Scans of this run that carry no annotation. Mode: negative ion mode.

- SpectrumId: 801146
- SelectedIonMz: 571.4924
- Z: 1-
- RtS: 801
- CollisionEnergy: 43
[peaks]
{110.0687, 60} {115.0256, 47} {116.9946, 55} {128.8828, 84} {146.9854, 54} {154.9890, 44} {164.0521, 46} {220.9691, 65}
{228.9881, 52} {236.9874, 47} {242.9805, 60} {264.9866, 50} {284.9752, 53} {290.9841, 46} {306.0230, 51} {306.9795, 52}
{314.9502, 44} {329.9756, 48} {340.0007, 58} {350.9814, 69} {352.9762, 60} {353.9821, 43} {359.9835, 100} {364.9752, 66}
{370.9595, 55} {376.9716, 69} {382.9106, 45} {384.9792, 67} {404.9678, 61} {418.9750, 47} {426.9759, 48} {439.9536, 48}
{445.9613, 45} {464.9764, 81} {508.0777, 53} {552.9702, 45}
END

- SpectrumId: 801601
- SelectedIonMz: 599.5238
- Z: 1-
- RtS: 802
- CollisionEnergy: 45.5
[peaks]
{125.0917, 76} {130.9909, 38} {179.9724, 61} {183.0036, 40} {221.1062, 41} {222.9790, 38} {230.9793, 65} {235.0130, 51}
{236.9870, 42} {240.9850, 45} {250.7977, 51} {252.9925, 49} {254.9864, 38} {256.7362, 39} {274.9891, 45} {279.0010, 44}
{297.9813, 45} {305.0016, 39} {308.9847, 42} {318.9821, 38} {327.9864, 44} {357.0121, 42} {359.0308, 51} {369.9879, 49}
{376.8086, 42} {376.9835, 54} {380.9746, 54} {382.1345, 48} {386.9845, 100} {388.9906, 78} {396.9878, 46} {411.9637, 41}
{412.9831, 39} {418.9686, 62} {450.9376, 55} {554.9780, 39}
END

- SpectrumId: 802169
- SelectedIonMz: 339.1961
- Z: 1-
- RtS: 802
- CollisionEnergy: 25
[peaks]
{118.9891, 5} {142.9939, 7} {143.1265, 5} {156.8936, 6} {164.9960, 5} {175.9772, 5} {183.0102, 51} {184.0171, 10}
{184.9974, 7} {186.9958, 7} {187.9729, 6} {192.9796, 10} {197.0247, 5} {203.0041, 6} {210.9840, 5} {214.9844, 5}
{216.9881, 19} {236.9938, 8} {242.9836, 11} {252.9857, 8} {254.9840, 9} {262.9867, 5} {272.9941, 5} {278.9828, 9}
{282.9758, 8} {290.9858, 11} {292.9778, 5} {298.9851, 7} {300.9886, 9} {302.9879, 10} {314.9867, 5} {318.9812, 5}
{320.9786, 8} {321.9903, 5} {322.9833, 5} {339.1955, 100}
END

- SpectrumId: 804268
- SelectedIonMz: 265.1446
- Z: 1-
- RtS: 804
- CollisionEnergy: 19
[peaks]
{102.0728, 5} {116.9943, 8} {117.9983, 6} {121.0243, 11} {137.0033, 5} {146.8659, 9} {146.9915, 5} {147.0095, 10}
{148.8624, 13} {154.9892, 5} {158.9963, 9} {161.0202, 6} {164.9860, 6} {165.0138, 10} {179.1324, 7} {179.9950, 6}
{180.9834, 6} {181.1181, 6} {187.8613, 8} {190.9820, 9} {194.9877, 6} {197.0007, 6} {197.9793, 5} {198.9904, 11}
{210.9793, 7} {216.9881, 36} {218.9782, 7} {227.0270, 5} {228.9891, 7} {238.9852, 7} {244.9806, 13} {244.9993, 6}
{246.9583, 6} {246.9798, 6} {248.9958, 8} {265.1436, 100}
END

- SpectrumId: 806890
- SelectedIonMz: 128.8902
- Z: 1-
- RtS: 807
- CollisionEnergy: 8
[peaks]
{114.9866, 11} {128.8888, 100}
END

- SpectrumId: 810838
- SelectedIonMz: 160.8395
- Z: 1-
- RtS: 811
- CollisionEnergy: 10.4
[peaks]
{160.8048, 23} {160.8383, 100} {161.1401, 6}
END

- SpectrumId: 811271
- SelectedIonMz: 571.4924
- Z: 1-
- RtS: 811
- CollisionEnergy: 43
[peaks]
{112.9286, 54} {117.9808, 82} {144.8657, 86} {146.9806, 97} {199.1573, 62} {248.9780, 96} {265.0059, 57} {267.9863, 66}
{273.0005, 55} {278.9766, 55} {284.9967, 54} {290.9811, 100} {302.9850, 64} {304.9761, 54} {306.9679, 53} {314.9796, 59}
{326.0459, 82} {327.0339, 62} {345.9829, 53} {346.9897, 77} {352.9807, 64} {353.9897, 63} {356.9369, 61} {359.9710, 59}
{364.9649, 56} {366.9712, 55} {371.0678, 64} {376.9840, 63} {388.9920, 60} {402.6789, 63} {404.9327, 79} {406.9611, 53}
{416.9684, 60} {420.9525, 71} {440.9467, 63} {492.9897, 98}
END

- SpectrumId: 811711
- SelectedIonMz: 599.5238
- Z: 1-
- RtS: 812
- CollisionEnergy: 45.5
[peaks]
{111.0827, 35} {130.9850, 36} {132.9877, 68} {141.0552, 43} {146.8625, 55} {182.9838, 56} {187.0902, 81} {202.9882, 50}
{216.9821, 48} {241.0352, 39} {254.7606, 40} {269.2445, 34} {272.9742, 43} {286.9911, 49} {297.0146, 45} {303.0035, 73}
{314.9563, 40} {328.9570, 44} {329.0009, 35} {340.9885, 35} {344.9873, 47} {345.9766, 38} {346.9979, 39} {352.9834, 34}
{358.9662, 51} {376.9788, 100} {377.9734, 34} {394.9862, 42} {395.9540, 34} {396.9853, 62} {402.9760, 59} {426.9759, 67}
{426.9961, 89} {452.9596, 37} {503.0114, 37} {515.0129, 35}
END

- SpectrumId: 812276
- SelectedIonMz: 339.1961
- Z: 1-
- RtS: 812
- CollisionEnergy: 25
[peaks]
{113.0210, 8} {128.9946, 9} {130.9898, 7} {135.0384, 6} {142.9921, 12} {144.8689, 6} {146.9848, 10} {164.0081, 6}
{170.0020, 7} {170.9835, 9} {171.0059, 6} {183.0090, 54} {184.0171, 14} {211.0089, 10} {216.9884, 26} {226.9906, 7}
{228.9781, 6} {236.9921, 12} {240.9842, 7} {252.9903, 13} {254.9847, 17} {270.9972, 7} {272.9884, 7} {278.9848, 8}
{279.9796, 10} {280.9808, 7} {290.9799, 6} {292.9998, 8} {298.9854, 9} {300.9876, 7} {302.9862, 20} {318.9800, 8}
{318.9989, 8} {320.9735, 15} {322.9662, 7} {339.1935, 100}
END

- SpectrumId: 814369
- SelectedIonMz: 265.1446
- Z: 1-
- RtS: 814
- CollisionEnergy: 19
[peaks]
{107.0429, 6} {116.9959, 11} {118.9951, 7} {121.0283, 19} {122.9862, 6} {128.8979, 5} {143.0512, 5} {143.9942, 5}
{146.8660, 19} {147.0062, 22} {148.8623, 42} {150.8502, 9} {152.0128, 5} {178.9870, 17} {179.0072, 7} {179.0718, 5}
{181.9922, 7} {182.9602, 8} {182.9801, 8} {188.8278, 5} {196.9735, 5} {200.9845, 5} {204.9892, 5} {206.9865, 12}
{207.0064, 6} {216.9582, 9} {216.9864, 42} {219.0085, 7} {222.9999, 7} {224.9960, 6} {225.9883, 8} {226.9912, 7}
{228.9857, 7} {244.9819, 14} {245.9576, 5} {265.1448, 100}
END

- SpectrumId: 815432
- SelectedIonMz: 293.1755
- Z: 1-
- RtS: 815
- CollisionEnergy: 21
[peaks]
{114.0564, 9} {116.9944, 12} {136.0877, 11} {140.9862, 12} {144.9909, 9} {147.0056, 9} {158.9882, 9} {166.9865, 8}
{168.9812, 10} {174.9995, 9} {183.0077, 14} {184.9924, 10} {192.1145, 11} {193.1593, 16} {205.0125, 9} {221.1485, 9}
{226.9923, 10} {228.9853, 51} {234.9947, 14} {242.9814, 14} {248.9938, 9} {249.1846, 11} {252.9885, 11} {254.9846, 17}
{254.9953, 11} {256.9790, 11} {256.9999, 9} {260.9790, 10} {266.9418, 9} {266.9817, 15} {267.0032, 14} {273.9931, 11}
{274.9958, 18} {276.9695, 9} {276.9905, 24} {293.1757, 100}
END

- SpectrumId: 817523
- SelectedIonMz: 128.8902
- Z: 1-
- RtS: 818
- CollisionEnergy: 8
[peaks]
{128.8909, 100} {128.9942, 48}
END

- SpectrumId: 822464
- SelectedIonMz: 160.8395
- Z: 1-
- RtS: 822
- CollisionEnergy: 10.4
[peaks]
{102.9930, 5} {142.9640, 5} {160.8401, 100}
END

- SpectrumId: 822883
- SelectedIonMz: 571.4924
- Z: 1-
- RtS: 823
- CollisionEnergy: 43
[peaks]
{108.9898, 66} {144.8628, 95} {145.0448, 59} {146.8661, 100} {148.8613, 92} {172.0824, 57} {186.9997, 54} {192.9907, 56}
{201.0142, 53} {202.9897, 75} {233.9741, 53} {245.9910, 60} {274.9944, 52} {276.9504, 82} {276.9693, 85} {291.9705, 70}
{296.9878, 61} {297.9863, 62} {305.0124, 59} {306.0097, 66} {307.9826, 66} {320.0004, 70} {326.9812, 54} {340.9706, 52}
{366.9856, 80} {367.9470, 59} {367.9883, 70} {369.9897, 61} {370.9856, 62} {376.9802, 69} {395.9661, 71} {401.9811, 58}
{426.9775, 53} {428.9770, 67} {430.9624, 59} {442.8848, 52}
END

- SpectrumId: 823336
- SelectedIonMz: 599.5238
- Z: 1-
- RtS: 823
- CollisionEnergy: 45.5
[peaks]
{111.0792, 100} {118.9843, 74} {119.9742, 56} {125.0957, 76} {140.9931, 67} {144.8687, 65} {148.9979, 60} {169.0775, 58}
{171.0635, 51} {187.0810, 50} {192.9893, 96} {194.9792, 79} {222.1169, 72} {223.0104, 62} {257.0062, 62} {272.9729, 60}
{288.9830, 53} {308.9730, 71} {327.9763, 88} {338.9538, 76} {346.9948, 91} {356.9696, 51} {361.0015, 62} {361.9638, 81}
{368.9985, 68} {376.9802, 88} {378.9700, 55} {380.9789, 65} {386.9890, 53} {388.9691, 64} {396.9897, 53} {401.9685, 65}
{423.0008, 59} {426.9938, 51} {476.2760, 56} {500.9425, 50}
END

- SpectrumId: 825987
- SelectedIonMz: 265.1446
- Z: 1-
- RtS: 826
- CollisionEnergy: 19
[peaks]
{116.9950, 5} {118.9911, 4} {121.0274, 4} {122.8625, 4} {131.0897, 4} {146.0172, 5} {146.8622, 6} {147.0033, 7}
{148.8587, 10} {150.8558, 10} {152.9971, 3} {160.9759, 3} {164.8918, 3} {164.9894, 3} {178.9881, 11} {185.8767, 3}
{185.9865, 6} {191.0806, 3} {198.9899, 3} {199.0102, 3} {210.9997, 7} {211.8440, 4} {211.8622, 3} {216.9880, 29}
{217.9907, 7} {223.0240, 4} {226.9906, 8} {228.9874, 9} {233.9891, 5} {238.9851, 4} {240.9960, 5} {244.9589, 7}
{244.9785, 8} {246.9744, 7} {246.9965, 5} {265.1460, 100}
END

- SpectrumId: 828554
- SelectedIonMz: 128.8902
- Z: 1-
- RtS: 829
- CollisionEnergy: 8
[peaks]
{114.9865, 2} {128.8895, 100}
END

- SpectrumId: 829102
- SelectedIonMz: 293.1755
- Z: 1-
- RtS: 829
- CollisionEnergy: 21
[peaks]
{117.0434, 12} {125.9188, 9} {128.8902, 10} {131.0096, 9} {178.9815, 14} {180.9824, 13} {184.9901, 7} {192.0957, 8}
{193.1262, 10} {193.1460, 18} {193.1592, 10} {206.9873, 10} {212.8540, 7} {213.0109, 10} {215.0036, 8} {216.9802, 11}
{228.9854, 26} {232.9862, 7} {234.9810, 10} {234.9965, 9} {235.9546, 9} {237.9794, 8} {243.9903, 10} {244.9822, 14}
{246.9924, 11} {248.9905, 9} {251.9809, 8} {252.9810, 11} {253.0138, 7} {254.9565, 12} {254.9837, 18} {256.9825, 13}
{266.9816, 13} {274.9946, 24} {276.9860, 9} {293.1753, 100}
END

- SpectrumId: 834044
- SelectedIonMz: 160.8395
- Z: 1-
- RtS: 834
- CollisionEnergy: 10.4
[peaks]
{100.9284, 9} {114.9944, 12} {118.0212, 14} {127.8682, 6} {134.0118, 16} {142.9912, 8} {160.8398, 100}
END

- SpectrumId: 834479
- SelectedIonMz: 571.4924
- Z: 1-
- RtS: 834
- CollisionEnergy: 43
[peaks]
{108.9898, 46} {118.9875, 52} {128.9930, 47} {130.9940, 52} {146.8645, 51} {150.8601, 53} {164.8379, 37} {185.0052, 44}
{204.9841, 37} {206.9515, 35} {206.9818, 41} {255.2197, 45} {267.0058, 46} {273.0127, 63} {289.1834, 38} {307.0012, 59}
{318.9795, 45} {340.9748, 36} {342.9724, 47} {345.9767, 45} {350.9845, 63} {358.9833, 47} {368.9701, 100} {371.9208, 40}
{386.0218, 36} {395.0311, 43} {396.9236, 36} {402.9930, 35} {410.9820, 41} {426.9823, 55} {430.9820, 37} {465.9750, 40}
{494.9724, 35} {511.2971, 36} {513.9789, 35} {514.9736, 55}
END

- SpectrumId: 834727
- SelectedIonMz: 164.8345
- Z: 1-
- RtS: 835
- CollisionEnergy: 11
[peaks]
{115.0068, 2} {116.9948, 19} {120.9791, 6} {127.8692, 7} {137.0361, 9} {164.8349, 100}
END

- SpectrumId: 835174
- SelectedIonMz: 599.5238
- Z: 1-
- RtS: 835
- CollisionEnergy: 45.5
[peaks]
{100.9578, 46} {107.0824, 45} {144.9916, 85} {145.0450, 60} {146.8580, 52} {171.0425, 49} {182.9847, 83} {187.0913, 83}
{187.9961, 53} {191.0067, 64} {216.9845, 47} {221.1164, 71} {242.0240, 47} {257.0054, 70} {262.7831, 50} {266.9753, 45}
{278.9410, 47} {283.0256, 51} {289.9814, 47} {326.9783, 100} {328.9819, 58} {340.9905, 54} {349.0211, 68} {351.0013, 78}
{351.1583, 53} {352.9891, 65} {354.9752, 53} {363.9962, 54} {364.9827, 76} {377.9802, 57} {388.9761, 57} {408.9654, 48}
{415.9743, 52} {416.9792, 52} {428.9711, 47} {459.0190, 47}
END

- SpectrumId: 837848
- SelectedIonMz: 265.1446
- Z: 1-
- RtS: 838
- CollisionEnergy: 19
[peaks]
{104.9817, 9} {121.0295, 10} {128.9770, 5} {128.9928, 5} {130.9939, 7} {131.8886, 5} {132.0073, 6} {138.9966, 12}
{141.8618, 6} {144.9904, 4} {146.8649, 8} {147.0063, 15} {148.8609, 10} {150.8566, 5} {150.8854, 6} {154.9719, 6}
{160.9936, 7} {164.9945, 4} {178.9908, 14} {179.0320, 11} {179.0691, 5} {181.0067, 5} {182.9722, 6} {185.8714, 13}
{188.9679, 9} {192.9465, 6} {204.9921, 7} {206.9827, 8} {216.9886, 32} {228.9795, 12} {229.0045, 7} {230.0538, 6}
{238.9918, 11} {244.9711, 5} {248.9922, 4} {265.1447, 100}
END

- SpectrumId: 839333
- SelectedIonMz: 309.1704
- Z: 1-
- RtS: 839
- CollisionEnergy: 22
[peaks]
{137.0522, 6} {144.8691, 10} {147.0184, 4} {149.0936, 24} {155.9883, 5} {160.8397, 11} {170.0054, 7} {176.9900, 7}
{178.9897, 8} {183.0102, 100} {183.9744, 4} {184.0170, 25} {192.9841, 5} {196.9957, 9} {204.9653, 4} {204.9870, 17}
{206.9765, 4} {216.9839, 15} {217.0033, 6} {222.9996, 6} {229.0041, 4} {230.9825, 5} {240.9806, 13} {242.9841, 4}
{244.9818, 5} {248.9846, 4} {250.9871, 5} {252.9750, 5} {266.9861, 5} {268.9814, 8} {270.9888, 5} {272.9883, 7}
{288.9887, 7} {290.9826, 20} {292.9807, 10} {309.1676, 28}
END

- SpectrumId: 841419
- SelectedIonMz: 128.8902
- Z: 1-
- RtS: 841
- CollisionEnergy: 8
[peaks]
{104.9921, 15} {128.8897, 100}
END

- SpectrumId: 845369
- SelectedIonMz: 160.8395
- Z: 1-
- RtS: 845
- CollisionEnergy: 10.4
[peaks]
{103.0000, 14} {142.9897, 20} {160.8411, 100}
END

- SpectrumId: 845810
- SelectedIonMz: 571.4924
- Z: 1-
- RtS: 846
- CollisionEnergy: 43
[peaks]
{113.0252, 60} {128.9950, 76} {130.8835, 47} {144.8640, 100} {145.0512, 48} {146.8630, 81} {148.8627, 82} {194.9826, 50}
{204.9886, 80} {213.0281, 46} {240.9866, 74} {251.9953, 47} {266.9383, 44} {276.0186, 50} {285.0103, 52} {292.9811, 71}
{299.0108, 45} {304.9641, 45} {309.0150, 53} {328.9757, 47} {334.9589, 49} {342.9780, 45} {343.9667, 46} {343.9842, 44}
{346.9622, 48} {347.9872, 47} {350.9781, 45} {354.9806, 52} {357.9928, 49} {370.9954, 68} {376.9810, 53} {384.9716, 45}
{408.9735, 58} {418.9690, 85} {423.0055, 46} {466.9701, 54}
END

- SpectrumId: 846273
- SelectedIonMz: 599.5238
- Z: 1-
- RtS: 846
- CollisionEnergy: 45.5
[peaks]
{108.9677, 77} {125.0725, 39} {145.8164, 100} {152.8768, 47} {162.9988, 47} {176.9865, 49} {187.0967, 88} {202.9947, 53}
{213.0164, 43} {214.9945, 37} {233.0056, 45} {241.9877, 71} {253.2092, 40} {256.7658, 40} {258.9938, 55} {262.7743, 60}
{265.1477, 42} {278.9774, 64} {310.9407, 37} {327.3174, 41} {333.0047, 64} {338.9794, 40} {364.9830, 55} {376.9316, 44}
{376.9800, 70} {378.9744, 40} {386.9767, 47} {392.9796, 43} {393.0128, 38} {394.9966, 51} {396.9850, 100} {398.9727, 45}
{412.9772, 47} {412.9957, 43} {414.9849, 44} {462.9879, 56}
END

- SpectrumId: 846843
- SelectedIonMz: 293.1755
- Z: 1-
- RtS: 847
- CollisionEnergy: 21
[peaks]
{114.9246, 10} {116.9926, 16} {130.9844, 8} {146.9826, 9} {160.9828, 10} {178.9856, 15} {183.0073, 17} {184.0166, 8}
{193.1572, 11} {199.0027, 20} {205.0031, 9} {206.9826, 20} {207.0772, 8} {210.9935, 14} {214.9928, 9} {216.9912, 16}
{218.7998, 9} {222.9952, 14} {225.0000, 8} {228.9865, 43} {230.9843, 10} {233.9839, 9} {239.0146, 10} {242.9763, 12}
{246.9962, 11} {248.9841, 19} {252.9882, 20} {254.9407, 8} {254.9871, 28} {256.9824, 14} {266.9829, 19} {266.9984, 14}
{272.9736, 10} {274.9894, 12} {276.9831, 11} {293.1754, 100}
END

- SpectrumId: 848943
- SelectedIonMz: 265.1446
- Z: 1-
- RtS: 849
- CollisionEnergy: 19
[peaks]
{119.0104, 6} {120.9863, 7} {121.0281, 14} {122.0296, 5} {130.9910, 6} {133.9952, 6} {146.8652, 14} {147.0083, 16}
{147.9825, 6} {148.0091, 4} {148.8576, 6} {149.0010, 4} {150.8555, 4} {150.8773, 6} {154.9675, 7} {162.9969, 5}
{166.9226, 6} {177.0071, 7} {178.9803, 10} {179.0392, 5} {185.8727, 9} {193.0135, 4} {196.9815, 17} {198.9930, 5}
{204.9840, 12} {206.9878, 9} {216.9891, 38} {219.0046, 7} {224.9949, 4} {226.9906, 11} {228.9874, 6} {244.9641, 12}
{245.0040, 9} {246.9962, 18} {248.9932, 7} {265.1436, 100}
END

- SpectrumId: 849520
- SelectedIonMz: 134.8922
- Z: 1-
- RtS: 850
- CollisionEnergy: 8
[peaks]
{100.9182, 5} {101.9145, 3} {114.9882, 9} {116.9906, 20} {117.1076, 2} {134.8920, 100}
END

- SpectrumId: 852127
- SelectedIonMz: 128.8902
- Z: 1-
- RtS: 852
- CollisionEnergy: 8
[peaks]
{104.9925, 25} {105.0135, 2} {128.8909, 100}
END

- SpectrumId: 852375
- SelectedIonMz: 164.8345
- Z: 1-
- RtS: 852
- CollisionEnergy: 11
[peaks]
{103.9952, 3} {110.0648, 4} {116.9918, 38} {124.0039, 18} {131.8679, 11} {133.8964, 19} {144.9780, 20} {164.8343, 100}
END

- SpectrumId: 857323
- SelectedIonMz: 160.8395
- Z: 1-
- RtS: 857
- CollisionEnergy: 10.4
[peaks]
{118.9805, 10} {143.0098, 4} {143.0317, 7} {160.8406, 100}
END

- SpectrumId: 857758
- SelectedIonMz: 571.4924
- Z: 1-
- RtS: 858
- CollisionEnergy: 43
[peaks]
{111.0394, 59} {113.0167, 41} {116.9955, 43} {130.9875, 49} {144.8686, 78} {146.8646, 46} {150.8855, 53} {166.8302, 58}
{171.0332, 52} {172.8397, 45} {181.0295, 44} {204.9817, 45} {216.9861, 41} {218.8699, 49} {218.9937, 45} {269.0001, 75}
{290.9891, 41} {294.9905, 59} {301.0068, 44} {319.0119, 100} {320.0273, 43} {326.9996, 47} {340.9434, 45} {348.9893, 53}
{364.9774, 55} {371.9560, 50} {376.9800, 63} {384.9788, 41} {388.9405, 47} {393.9781, 43} {422.9807, 62} {428.9756, 42}
{433.9828, 44} {445.9685, 51} {454.9526, 56} {463.9778, 44}
END

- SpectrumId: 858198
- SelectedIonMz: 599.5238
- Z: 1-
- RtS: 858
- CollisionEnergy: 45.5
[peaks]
{102.9568, 47} {125.0948, 87} {128.9889, 42} {144.8628, 100} {145.0365, 48} {146.8497, 72} {170.9831, 36} {221.1108, 64}
{224.9951, 37} {256.7668, 37} {264.9938, 43} {279.0227, 39} {290.9608, 38} {293.0003, 74} {300.9829, 40} {304.9819, 58}
{308.0365, 36} {316.9933, 38} {317.0855, 36} {326.9821, 63} {338.9861, 83} {342.0243, 35} {346.9925, 49} {348.9855, 36}
{349.9845, 36} {358.0168, 46} {376.9807, 64} {378.9817, 40} {384.9850, 40} {387.0022, 35} {390.9786, 41} {396.9859, 39}
{403.9666, 57} {434.9635, 43} {479.0127, 42} {493.9698, 91}
END

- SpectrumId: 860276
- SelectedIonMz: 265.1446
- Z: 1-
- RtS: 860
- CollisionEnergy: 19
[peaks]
{107.0466, 5} {108.9793, 10} {108.9907, 11} {110.0647, 5} {112.9862, 5} {116.9885, 10} {121.0213, 10} {143.0529, 7}
{146.8671, 17} {147.0075, 9} {148.8622, 13} {151.0374, 6} {152.8758, 8} {156.9856, 5} {159.0031, 6} {164.0655, 5}
{170.8692, 7} {177.0043, 11} {178.9891, 18} {179.0327, 18} {182.9827, 5} {183.9939, 5} {184.9918, 8} {212.8737, 8}
{214.9825, 4} {216.9675, 6} {216.9891, 17} {218.9886, 5} {226.0000, 5} {228.9777, 7} {238.9958, 5} {244.9801, 26}
{246.9581, 4} {246.9800, 9} {248.9814, 11} {265.1452, 100}
END

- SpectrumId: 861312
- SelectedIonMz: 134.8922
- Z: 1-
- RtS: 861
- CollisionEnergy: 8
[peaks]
{100.9201, 25} {101.9145, 2} {114.9995, 3} {116.9944, 11} {117.9980, 18} {118.8889, 9} {134.8934, 100}
END

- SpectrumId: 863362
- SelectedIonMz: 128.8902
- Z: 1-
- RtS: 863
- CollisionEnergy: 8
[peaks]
{102.9794, 12} {128.8877, 100}
END

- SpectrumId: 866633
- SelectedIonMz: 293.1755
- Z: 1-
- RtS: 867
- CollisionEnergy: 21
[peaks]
{116.9969, 8} {128.9940, 9} {136.0876, 5} {140.9920, 9} {142.9848, 7} {160.9997, 7} {170.9786, 8} {178.9794, 13}
{178.9911, 17} {179.9916, 6} {190.9940, 5} {192.1143, 9} {193.1546, 8} {198.9911, 7} {202.9930, 5} {205.9910, 5}
{206.9808, 7} {210.9981, 6} {214.9780, 7} {216.9863, 14} {226.9904, 8} {228.9836, 14} {233.0006, 6} {234.9762, 10}
{237.0841, 5} {244.9841, 13} {252.9864, 10} {254.9819, 11} {256.9850, 11} {265.0057, 7} {266.9844, 28} {268.9825, 6}
{272.9916, 10} {274.9959, 10} {279.9713, 7} {293.1788, 100}
END

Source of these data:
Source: Homo sapiens
Acquired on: Agilent 6550 QTOF
Run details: material: follicular fluid; method: RPLC negative mode; fertility status: Control; sample source: Follicular fluid
Study: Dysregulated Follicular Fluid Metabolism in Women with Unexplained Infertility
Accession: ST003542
